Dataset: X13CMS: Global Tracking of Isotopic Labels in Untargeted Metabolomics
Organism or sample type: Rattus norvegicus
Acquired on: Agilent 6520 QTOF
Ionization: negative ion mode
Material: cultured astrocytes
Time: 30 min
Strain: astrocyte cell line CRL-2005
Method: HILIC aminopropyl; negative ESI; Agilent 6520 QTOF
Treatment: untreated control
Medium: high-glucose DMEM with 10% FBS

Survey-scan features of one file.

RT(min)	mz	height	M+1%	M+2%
16.50	1474.020	2.5e3	-	-
16.50	1308.683	2.4e3	-	-
16.51	225.023	5.6e3	-	-
16.51	1249.019	4.9e3	54	-
16.51	1319.009	4.4e3	-	-
16.51	1291.028	2.9e3	-	-
16.51	1392.022	2.5e3	-	-
16.53	932.016	8.1e3	32	-
16.53	1371.031	7.3e3	-	-
16.53	1208.031	6.7e3	-	-
16.53	1057.544	3.3e3	-	-
16.53	934.543	3.1e3	-	-
16.53	1483.022	3.0e3	-	-
16.53	1004.527	2.9e3	-	-
16.53	1355.014	2.3e3	-	-
16.53	1280.524	2.2e3	-	-
16.54	962.526	4.3e3	131	-
16.54	1309.018	3.3e3	-	-
16.54	1139.545	2.8e3	-	-
16.54	1209.527	2.7e3	-	-
16.54	1235.026	2.5e3	-	-
16.54	1513.018	2.3e3	-	-
16.54	1145.022	2.2e3	-	-
16.56	663.057	4.6e3	-	-
16.56	1219.508	3.2e3	-	-
16.56	1249.527	3.0e3	76	-
16.56	1098.543	3.0e3	-	-
16.56	1446.013	3.0e3	-	-
16.56	1127.528	2.8e3	-	-
16.56	881.523	2.8e3	-	-
16.56	1401.529	2.6e3	-	-
16.56	1015.020	2.6e3	-	-
16.56	1211.030	2.3e3	-	-
16.57	1072.514	6.5e3	-	-
16.57	1086.527	3.2e3	-	-
16.57	1199.023	3.2e3	-	-
16.57	1045.527	3.1e3	110	-
16.57	1058.047	2.8e3	-	-
16.57	1373.028	2.6e3	-	-
16.57	1261.019	2.6e3	-	-
16.57	1017.045	2.5e3	-	-
16.57	1104.518	2.2e3	-	-
16.59	1236.015	7.8e3	-	-
16.59	867.510	6.4e3	-	-
16.59	417.051	2.9e3	-	-
16.59	1384.021	2.8e3	-	-
16.59	1268.026	2.6e3	-	-
16.59	1168.529	2.5e3	-	-
16.59	1311.020	2.4e3	-	-
16.61	908.511	7.2e3	-	-
16.61	1097.021	2.9e3	-	-
16.61	1128.033	2.9e3	-	-
16.61	1323.017	2.4e3	-	-
16.61	1520.016	2.3e3	-	-
16.62	1236.514	5.0e3	-	-
16.62	828.044	3.1e3	-	-
16.62	809.513	3.0e3	-	-
16.62	1564.021	2.7e3	-	-
16.62	1240.027	2.6e3	-	-
16.62	1281.673	2.5e3	-	-
16.62	893.541	2.4e3	-	-
16.62	1156.530	2.3e3	-	-
16.64	1154.017	8.8e3	-	-
16.64	1195.516	4.9e3	-	-
16.64	1200.021	3.4e3	-	-
16.64	1401.007	3.3e3	-	-
16.64	992.525	2.3e3	-	-
16.64	1046.522	2.2e3	-	-
16.65	1031.514	6.9e3	-	-
16.65	1073.530	5.6e3	-	-
16.65	1617.032	2.6e3	-	-
16.65	1317.028	2.5e3	-	-
16.65	1033.530	2.5e3	-	-
16.65	976.043	2.2e3	-	-
16.67	1281.018	3.8e3	-	-
16.67	1528.020	2.6e3	-	-
16.67	1308.681	2.5e3	-	-
16.67	1024.025	2.4e3	-	-
16.67	1547.014	2.3e3	-	-
16.68	1114.530	5.1e3	-	-
16.68	1318.512	3.9e3	-	-
16.68	1273.016	2.7e3	-	-
16.68	1228.018	2.6e3	-	-
16.68	1494.520	2.6e3	-	-
16.68	1207.687	2.4e3	-	-
16.70	786.029	3.6e3	-	-
16.70	963.526	3.3e3	-	-
16.70	1500.015	3.0e3	-	-
16.70	1445.022	3.0e3	-	-
16.71	1331.018	4.0e3	-	-
16.71	1077.016	2.8e3	-	-
16.71	1281.359	2.5e3	-	-
16.73	990.514	7.5e3	-	-
16.73	1277.008	6.3e3	-	-
16.73	1359.515	3.3e3	-	-
16.73	1319.533	3.2e3	-	-
16.73	445.983	3.1e3	-	-
16.75	1237.012	5.0e3	-	-
16.75	1400.011	4.3e3	-	-
16.75	613.061	4.0e3	-	-
16.75	1363.020	3.2e3	-	-
16.75	1167.531	3.1e3	-	-
16.75	1322.021	2.6e3	-	-
16.75	1344.022	2.5e3	-	-
16.75	1389.508	2.3e3	-	-
16.75	1474.021	2.3e3	-	-
16.76	1237.534	4.3e3	-	-
16.76	1441.003	3.5e3	-	-
16.76	1413.018	3.5e3	-	-
16.76	1310.019	2.8e3	-	-
16.76	1484.015	2.7e3	-	-
16.76	1393.023	2.4e3	-	-
16.78	785.005	7.9e3	-	-
16.78	1391.016	3.1e3	-	-
16.78	1255.014	3.0e3	-	-
16.78	1198.523	2.4e3	-	-
16.78	1232.010	2.4e3	-	-
16.78	1035.032	2.4e3	-	-
16.79	1238.018	3.6e3	-	-
16.79	1117.025	2.9e3	-	-
16.79	1523.016	2.9e3	-	-
16.79	554.034	2.9e3	-	-
16.79	1576.021	2.4e3	-	-
16.79	1115.533	2.1e3	-	-
16.81	949.513	6.9e3	-	-
16.81	786.529	3.2e3	-	-
16.82	909.530	6.0e3	-	-
16.82	1196.008	4.9e3	-	-
16.82	1349.008	3.4e3	67	-
16.82	1441.512	2.5e3	103	-
16.84	1155.013	5.3e3	-	-
16.84	1196.528	4.2e3	-	-
16.84	1156.036	3.1e3	-	-
16.84	952.523	2.9e3	-	-
16.84	1338.016	2.4e3	-	-
16.86	826.508	5.2e3	-	-
16.86	1524.004	2.9e3	-	-
16.86	1290.516	2.8e3	-	-
16.86	1392.016	2.5e3	-	-
16.86	1280.523	2.4e3	-	-
16.86	1252.997	2.3e3	-	-
16.87	1032.533	6.0e3	-	-
16.87	950.532	5.7e3	-	-
16.87	868.528	5.0e3	-	-
16.87	1155.532	4.6e3	-	-
16.87	827.531	4.2e3	-	-
16.87	910.040	3.5e3	-	-
16.87	1307.508	3.2e3	-	-
16.87	1402.015	2.8e3	-	-
16.87	1453.534	2.7e3	-	-
16.87	1321.015	2.6e3	-	-
16.87	860.035	2.3e3	-	-
16.89	991.013	6.7e3	-	-
16.89	1074.038	3.7e3	-	-
16.89	1227.021	3.3e3	-	-
16.89	1302.016	3.1e3	-	-
16.89	1361.022	2.7e3	-	-
16.89	1443.016	2.2e3	-	-
16.90	1495.023	2.8e3	-	-
16.90	1249.519	2.7e3	89	-
16.90	1188.016	2.7e3	-	-
16.92	1215.018	2.6e3	-	-
16.92	839.523	2.6e3	-	-
16.93	836.082	8.5e3	39	-
16.93	940.055	5.3e3	-	-
16.93	856.512	4.3e3	-	-
16.93	869.039	3.3e3	-	-
16.93	1360.529	3.0e3	-	-
16.93	1268.019	2.7e3	-	-
16.93	1384.009	2.6e3	-	-
16.93	1311.015	2.5e3	-	-
16.93	1128.031	2.4e3	-	-
16.93	1308.684	2.4e3	-	-
16.93	1466.005	2.4e3	-	-
16.93	1472.007	2.2e3	138	-
16.95	590.077	7.9e3	-	-
16.95	754.080	7.4e3	-	-
16.95	1113.515	6.0e3	99	-
16.95	1102.507	4.6e3	51	-
16.95	1115.037	3.4e3	-	-
16.95	1226.006	3.3e3	-	-
16.95	1186.031	2.7e3	-	-
16.95	830.962	2.6e3	-	-
16.96	858.060	7.9e3	37	-
16.96	777.063	4.4e3	-	-
16.96	1513.009	2.5e3	-	-
16.96	1076.033	2.3e3	-	-
16.96	1351.009	2.3e3	-	-
16.98	991.530	5.8e3	-	-
16.98	1278.531	4.0e3	-	-
16.98	1108.021	3.4e3	-	-
16.98	1104.042	3.0e3	-	-
16.98	1089.993	2.7e3	-	-
17.00	1032.010	6.3e3	-	-
17.00	897.505	4.0e3	-	-
17.00	673.078	3.0e3	-	-
17.00	1173.005	2.9e3	-	-
17.00	1062.519	2.5e3	-	-
17.00	1389.516	2.4e3	-	-
17.01	1359.005	4.6e3	-	-
